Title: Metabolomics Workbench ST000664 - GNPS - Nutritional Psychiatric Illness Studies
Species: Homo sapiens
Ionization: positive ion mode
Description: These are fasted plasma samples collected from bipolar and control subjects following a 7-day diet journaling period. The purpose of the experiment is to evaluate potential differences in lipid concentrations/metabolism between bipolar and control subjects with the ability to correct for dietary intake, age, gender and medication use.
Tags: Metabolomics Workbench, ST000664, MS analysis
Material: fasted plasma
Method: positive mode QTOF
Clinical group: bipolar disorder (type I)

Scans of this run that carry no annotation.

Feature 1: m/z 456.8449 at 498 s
strong (>30%): 396.9897 427.3267
medium (5-30%): 162.9477 232.9833 264.2636 293.0044 314.9842 418.3212 426.8227 427.8332 456.8451
weak (<5%): 136.9325 184.0707 217.0171 238.9938 264.2867 295.2203 376.3932 382.1761 436.3203

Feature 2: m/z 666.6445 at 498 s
strong (>30%): 648.6245 666.6386
medium (5-30%): 337.2735 369.3405 630.6183 631.5635
weak (<5%): 59.0623 263.2354 264.2711 265.2569 282.2822 300.2897 318.3065 339.2872 524.9719 590.5914 649.5526

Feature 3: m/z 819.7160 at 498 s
strong (>30%): 819.7084
medium (5-30%): 184.0730 185.0756 186.0768 761.5898
weak (<5%): 187.0805 632.6537 760.5658 760.5996 763.6188 778.6571 801.6844 802.6757 815.6953 816.7010 817.7079

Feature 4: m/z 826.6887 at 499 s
strong (>30%): 778.6067 815.6987
medium (5-30%): 184.0734 654.6141 816.6996
weak (<5%): 779.6033

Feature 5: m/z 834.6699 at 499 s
strong (>30%): 834.6685
weak (<5%): 184.0737 361.2743 392.3877 474.3714 518.8615 614.6261 632.6284 693.6143 775.5781 776.6534 794.5754 805.1422 805.6339 815.6926 831.9896

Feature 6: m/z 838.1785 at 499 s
strong (>30%): 654.6140 655.6199 778.6066 779.6060
medium (5-30%): 838.1791
weak (<5%): 146.9821 835.0001 835.9902

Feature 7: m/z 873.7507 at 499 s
strong (>30%): 815.6961
medium (5-30%): 184.0735 873.7455

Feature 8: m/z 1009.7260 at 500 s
strong (>30%): 815.6988
medium (5-30%): 184.0742 1009.7249

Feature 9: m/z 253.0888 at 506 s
strong (>30%): 59.0632 116.9688 195.0366
medium (5-30%): 134.9793 253.0897
weak (<5%): 88.9381 114.9526 152.9904

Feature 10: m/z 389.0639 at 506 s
strong (>30%): 195.0367
medium (5-30%): 116.9689 371.0543 389.0648
weak (<5%): 134.9786

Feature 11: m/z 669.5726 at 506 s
strong (>30%): 59.0633
medium (5-30%): 195.0336 195.0443 287.2841 369.3609 370.3443 651.6185

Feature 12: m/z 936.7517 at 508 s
strong (>30%): 878.6950
medium (5-30%): 184.0732 851.6802 936.7419
weak (<5%): 838.6800

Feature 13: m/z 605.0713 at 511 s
strong (>30%): 217.0173 264.2688 411.0450
medium (5-30%): 605.0747
weak (<5%): 250.2554 252.2690 265.2714 282.2786 335.1812 586.5909 587.0735

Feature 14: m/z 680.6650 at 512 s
strong (>30%): 680.6634
medium (5-30%): 59.0633 607.3907 663.4463
weak (<5%): 264.2656 369.3560 381.3007 383.3149 427.0091 435.3493 463.3735 491.4025 495.2682 519.4415 547.4691 551.3281 575.5114 603.5333 604.6023 622.6108 662.6792 670.6186

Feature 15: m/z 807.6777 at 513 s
strong (>30%): 807.6714
medium (5-30%): 184.0736 747.5966
weak (<5%): 59.0629 185.0785 308.3067 430.3311 431.3344 431.3459 624.4915 624.5966 645.5557 645.5751 670.6160 696.3039 725.5608 745.5282 746.6076 747.5034 748.4992 748.5687 790.5209

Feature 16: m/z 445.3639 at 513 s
strong (>30%): 445.3684
medium (5-30%): 59.0630 121.1067 139.0755 149.1308 195.0359 233.2269 263.1936 289.2975 307.2902 307.3054 341.0185 343.2005 403.3488 417.3699 427.3611 428.3776
weak (<5%): 81.0781 89.0632 107.0830 113.1516 387.1062

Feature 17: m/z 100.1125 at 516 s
strong (>30%): 55.0573 83.0876 100.1145
weak (<5%): 53.0415

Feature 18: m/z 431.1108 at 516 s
strong (>30%): 195.0360 237.0830
medium (5-30%): 116.9686 431.1112
weak (<5%): 134.9774 152.9915

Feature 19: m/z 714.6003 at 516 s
strong (>30%): 369.3518 714.6025
medium (5-30%): 295.2212 367.3540 368.1737 551.5238 599.5231 661.5714 679.5234 697.5534
weak (<5%): 147.1131 159.1117 161.1378 187.1416 219.2135 243.2077 257.2262 262.2506 441.3372 468.3881 648.5425 679.5923

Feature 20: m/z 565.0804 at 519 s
strong (>30%): 371.0540
medium (5-30%): 195.0355 329.0076 565.0856
weak (<5%): 116.9691 268.9482 310.9977 353.0451

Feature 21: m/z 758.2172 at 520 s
strong (>30%): 758.2224
medium (5-30%): 184.0732 281.0502 341.0189 415.0354 429.0873 503.1071
weak (<5%): 147.0649 207.0319 221.0856 267.0010 295.1108 299.0651 326.9662 355.0704 474.9962 563.0703 741.5143

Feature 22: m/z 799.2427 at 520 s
strong (>30%): 217.0180 411.0466 799.2437
medium (5-30%): 587.0583 605.0703 781.0784
weak (<5%): 59.0629 184.0729 393.0372

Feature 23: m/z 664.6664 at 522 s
strong (>30%): 646.6379 664.6667
medium (5-30%): 59.0631 278.2828 279.2850 280.2904 496.2944 552.3298 608.4009 628.6130 647.6539
weak (<5%): 264.2654 297.2993 369.3531 370.3452 440.2010 496.2616 608.3731 629.5309 629.5509 629.5827 647.5591

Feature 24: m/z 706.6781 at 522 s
strong (>30%): 706.6824
medium (5-30%): 59.0637 385.3442 407.3155 409.3320 411.3455 573.4760 671.5646 689.5776
weak (<5%): 184.0743 333.2798 433.3167 433.3443 461.3578 519.4548 545.4384 547.4719 591.5579 601.5041 601.5359 607.6451 630.6091

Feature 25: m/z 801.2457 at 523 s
strong (>30%): 184.0725 217.0156 412.0517 801.2543
medium (5-30%): 218.0241 219.0261 411.0443 413.0523 589.0373 589.0692 606.0673 607.0332 658.6059 660.6695 783.0668
weak (<5%): 59.0673 125.0005 607.0789 607.1037 660.6298 780.6069 784.5906

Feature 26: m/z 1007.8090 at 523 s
strong (>30%): 282.2767 990.7839 1007.8070
medium (5-30%): 310.3114 611.5253 611.5439 722.5281 812.6437 813.6630 813.6863 947.5921 947.6419 976.5504 990.8197
weak (<5%): 611.5148 628.5308 628.5768 813.6169 887.6022 922.5677 945.5921 963.6862

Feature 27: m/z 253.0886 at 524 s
strong (>30%): 59.0630 116.9686 195.0362
medium (5-30%): 134.9785 253.0896
weak (<5%): 88.9369 114.9527 152.9895

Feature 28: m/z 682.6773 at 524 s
strong (>30%): 665.4575 682.6797
medium (5-30%): 59.0633 497.2682 579.5384 609.4169 619.6102
weak (<5%): 265.2764 340.3015 370.3482 497.2505 609.3821 619.6310 619.6530 624.4371 624.6133 637.6201 647.5837 647.6161 664.6075 664.6283 665.6165

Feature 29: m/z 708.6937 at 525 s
strong (>30%): 708.6938
medium (5-30%): 59.0625 691.5007
weak (<5%): 184.0670 264.2774 385.3450 386.3538 387.3528 411.0254 411.3288 411.3660 412.3484 413.3607 593.5325 593.5520 593.5944 609.4915 649.5515 650.6401 655.6031 673.5967 691.4629

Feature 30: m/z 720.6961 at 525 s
strong (>30%): 369.3507 720.6933
medium (5-30%): 59.0628 579.5382
weak (<5%): 135.1153 175.1462 184.0746 243.2113 317.2132 335.2177 519.4409 605.5491 626.6132 644.6212 644.6397 660.6057 685.5662 703.5187 703.5542 703.5766 703.6058 718.2446

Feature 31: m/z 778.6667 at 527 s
strong (>30%): 743.6181 778.6659
medium (5-30%): 100.1125 473.3264
weak (<5%): 209.0069 221.0457 237.0434 461.2878 489.3307 491.3564 637.5417 658.5964 658.6189 718.4633 718.6218 725.5855 725.6103 731.5679 760.6352 760.7485 760.7722 761.6252

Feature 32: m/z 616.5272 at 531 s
strong (>30%): 369.3505
medium (5-30%): 147.1201 231.1567 557.1583 581.5142 581.5526 599.5016
weak (<5%): 100.1294 161.1353 175.1365 175.1431 195.0345 219.2130 422.2472 598.4171

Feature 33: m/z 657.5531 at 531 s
strong (>30%): 383.3149 384.3187 552.5058
medium (5-30%): 310.0434 355.2842 356.2830 411.3434 412.3486 439.3727 440.3818 524.4813 551.5102 592.3693 622.5770 655.4640
weak (<5%): 59.0623 309.0527 328.0512 496.4436 524.4456 612.9057 640.5386

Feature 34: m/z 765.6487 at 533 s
strong (>30%): 580.5443
medium (5-30%): 59.0623 100.1127 624.5165 705.4899 748.5450
weak (<5%): 184.0766 253.2525 282.2924 340.2782 412.3012 478.8065 494.3798 579.5248 579.5471 579.5742 580.4817 648.6459 666.6484 683.3895 705.6342

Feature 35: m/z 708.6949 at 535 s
strong (>30%): 708.6933
medium (5-30%): 59.0628 411.3448 491.4074 519.4429
weak (<5%): 263.2399 264.2688 409.3281 437.3634 463.3792 465.3894 493.4217 521.4485 547.4678 575.4966 632.6323 650.6465 673.5891 690.6742

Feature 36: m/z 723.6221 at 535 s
strong (>30%): 706.4987 723.6174
medium (5-30%): 59.0631 370.3554
weak (<5%): 264.2687 323.2314 335.2146 369.3487 579.3577 580.3613 608.5698 632.6349 636.6508 663.5121 663.5456 688.5993 705.4801

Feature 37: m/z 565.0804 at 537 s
strong (>30%): 371.0530
medium (5-30%): 195.0356 329.0073 565.0806
weak (<5%): 116.9690 268.9508 310.9940 353.0413

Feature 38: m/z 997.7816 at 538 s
strong (>30%): 429.3706 997.7861
medium (5-30%): 430.3811 445.3666
weak (<5%): 59.0635 195.0308 485.4120 488.4329 503.4344 935.5896

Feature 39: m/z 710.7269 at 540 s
strong (>30%): 59.0625 634.6366
medium (5-30%): 60.0648 264.2584 265.2696 341.2079 383.3799 411.3336 411.3573 412.3491 413.3444 413.3775 436.3472 437.3573 465.3721 577.4962 577.5316 605.5351 633.6254 693.6231
weak (<5%): 435.3375 708.5288

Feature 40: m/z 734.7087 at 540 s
strong (>30%): 184.0723 437.3628 463.3769 491.4079 545.4564 573.4803 635.6547 734.7112
medium (5-30%): 435.3412 435.9687 439.3815 465.3929 489.3875 489.4084 517.4283 519.4409 547.4701 551.4887 601.5223 699.5763 717.5865 717.6075

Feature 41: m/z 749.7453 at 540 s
strong (>30%): 632.6307 650.6403
medium (5-30%): 264.2678 614.6205 749.7480
weak (<5%): 59.0630 252.2677 282.2774 433.3549 602.6212

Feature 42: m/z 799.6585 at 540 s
strong (>30%): 411.0471 799.6520
medium (5-30%): 184.0743 217.0176 412.0520 605.0668 606.0780
weak (<5%): 59.0633 218.0203 218.0318 394.0350 526.4340 588.0577 588.0842 593.4398 605.0889 634.6224 695.6114 739.4382 739.5490 781.6146 782.6592

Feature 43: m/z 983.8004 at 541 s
strong (>30%): 445.3681 983.7907
medium (5-30%): 429.3721 503.4245
weak (<5%): 165.0930 289.2881 307.3011 485.4215 503.4025 789.5897 789.6086 789.6310 901.6594 923.6998

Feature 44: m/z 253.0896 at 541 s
strong (>30%): 59.0632 116.9685 195.0368
medium (5-30%): 134.9797 253.0887
weak (<5%): 88.9380 114.9529 152.9888

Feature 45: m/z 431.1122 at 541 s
strong (>30%): 195.0358 237.0825
medium (5-30%): 116.9681 431.1097
weak (<5%): 134.9773

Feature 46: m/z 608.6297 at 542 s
strong (>30%): 608.6338
medium (5-30%): 268.3016 340.3510 590.6214
weak (<5%): 59.0612 97.1033 217.0164 218.0253 240.2854 286.3090 309.3112 340.3752 496.2753 547.3049 548.2527 573.4742 573.9576 591.3619 591.4289 591.5637 591.5885 591.6071

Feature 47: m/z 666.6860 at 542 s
strong (>30%): 648.6449
medium (5-30%): 59.0635 264.2731 265.2725 278.2815 279.2820 298.3145 369.3505 606.9869 630.6314 631.5391 631.5649
weak (<5%): 195.0315 252.2856 266.2794 267.2844 280.2827 630.6503 646.5980

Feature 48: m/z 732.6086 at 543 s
strong (>30%): 184.0728 549.4877 715.6014
medium (5-30%): 369.3434 411.3933 459.3427 461.3382 461.3609 509.4470 521.4368 672.6119 674.6163 697.4498 697.5734
weak (<5%): 109.1043 193.0152 435.3880 509.4630 673.6526 730.1878

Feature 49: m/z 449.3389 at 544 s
strong (>30%): 59.0622 195.0356
medium (5-30%): 116.9732 164.9218 196.0339 196.0474 197.0434 201.0448 254.0859 255.1015 255.2841 263.0062 330.9325 369.1391 388.9901
weak (<5%): 100.1158

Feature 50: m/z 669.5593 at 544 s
strong (>30%): 369.3501 669.5623
medium (5-30%): 161.1337 195.0380 264.2666 278.2812 287.2851 301.2230 634.5845
weak (<5%): 135.1176 147.1167 175.1451 215.1796 233.2254 239.1669 239.2422 243.2162 296.2911 370.0643 395.3484 489.4206 628.6326

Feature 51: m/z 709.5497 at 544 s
strong (>30%): 709.5479
medium (5-30%): 341.2056 550.4863
weak (<5%): 59.0626 278.2856 323.1867 341.2213 385.3467 409.3232 410.3363 411.3413 429.3706 435.3454 436.3537 438.3680 445.3658 549.4651 551.2994 576.4868 622.6356 646.6605 674.6121

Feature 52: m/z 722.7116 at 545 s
strong (>30%): 722.7114
medium (5-30%): 59.0631
weak (<5%): 278.2855 319.2208 337.2323 369.3514 370.3588 371.3517 425.3665 491.4160 519.4388 581.5273 607.5660 617.6456 623.6413 635.6378 635.6683 646.6472 704.6850 705.4971 705.5632 705.5918

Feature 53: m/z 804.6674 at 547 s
strong (>30%): 575.5043 804.6697
medium (5-30%): 493.4229 495.4329 573.4846 601.5234 621.4854 745.4785 787.6434
weak (<5%): 184.0700 313.2776 507.4106 517.4267 519.4537 521.4474 531.4011 545.4578 547.4648 549.4888 577.4898 603.5184 744.5992

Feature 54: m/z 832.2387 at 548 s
strong (>30%): 832.2399
medium (5-30%): 184.0734 281.0493 355.0700 503.1003 815.6415
weak (<5%): 195.0359 207.0279 221.0858 341.0149 341.0304 415.0444 429.0836 574.5129 575.5120 600.4997 600.5247 601.4772 601.5231 602.5256 772.6305 773.4883

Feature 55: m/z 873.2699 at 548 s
strong (>30%): 873.2675
medium (5-30%): 184.0726 195.0362 815.7055 855.7159 856.7201
weak (<5%): 59.0628 59.0685 116.9626 528.4192 575.5010 576.4899 613.4750 650.5151 739.2769 755.7094 777.5833 786.6138 838.6750 856.6664 856.7021 867.0728

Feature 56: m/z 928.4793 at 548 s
strong (>30%): 928.4820
medium (5-30%): 901.4732
weak (<5%): 59.0626 593.2781 601.5125 601.5335 613.5109 629.4735 631.4955 734.5698 831.5460 843.4303 863.5940 868.5999 869.6326 870.3985 870.4324 870.7308 893.6151 893.7098 893.7493 911.7214

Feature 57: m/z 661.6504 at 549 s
strong (>30%): 626.6115
medium (5-30%): 346.3308 360.3513
weak (<5%): 293.1996 293.2140 367.3295 369.3530 644.6107

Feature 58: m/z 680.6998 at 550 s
strong (>30%): 369.3499 663.4461 680.7029
medium (5-30%): 59.0629 295.2292 495.2630 551.3259 607.3892 621.0444 645.5654 662.6763
weak (<5%): 147.1148 175.1471 277.2141 367.3404 383.3314 439.1988 607.4175 607.4294 663.5135 663.5643

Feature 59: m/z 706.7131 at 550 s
strong (>30%): 369.3485 671.5809
medium (5-30%): 59.0623 161.1322 184.0744 311.2578 339.2881 339.3021 367.3392 370.3609 371.3510 384.3336 385.3423 407.3509 591.5500 629.5238 647.5628 688.6039
weak (<5%): 147.1177 591.5756 671.7483 689.5738

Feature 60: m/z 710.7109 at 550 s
strong (>30%): 493.4285 710.7043
medium (5-30%): 59.0627 411.3452 437.3598 439.3742 439.3961 465.3954 467.4059 521.4547 623.6483 675.6105
weak (<5%): 100.1143 282.2784 436.3388 605.6232 634.6440 647.6328 647.6760 652.6691 665.6918 693.6273

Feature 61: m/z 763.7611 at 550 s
strong (>30%): 646.6462
medium (5-30%): 184.0722 264.2661 628.6431 664.6607 763.7646
weak (<5%): 59.0617 278.2812 282.2735 616.6465 664.4488 746.5582

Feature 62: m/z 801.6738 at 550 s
strong (>30%): 801.6686
medium (5-30%): 184.0733
weak (<5%): 59.0623 161.1366 219.1750 413.0402 576.5140 595.4603 743.6728 783.6177 784.4686 799.0255 799.0781

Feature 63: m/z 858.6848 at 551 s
strong (>30%): 195.0366
medium (5-30%): 116.9671 184.0720 546.4551 547.4601 763.4990 775.5425 793.5381 793.5679 823.5938
weak (<5%): 134.9770 237.0850 571.4574 598.4896 599.5120 601.5296 646.6487 675.5276 782.6955 798.4504 824.6055 841.5572
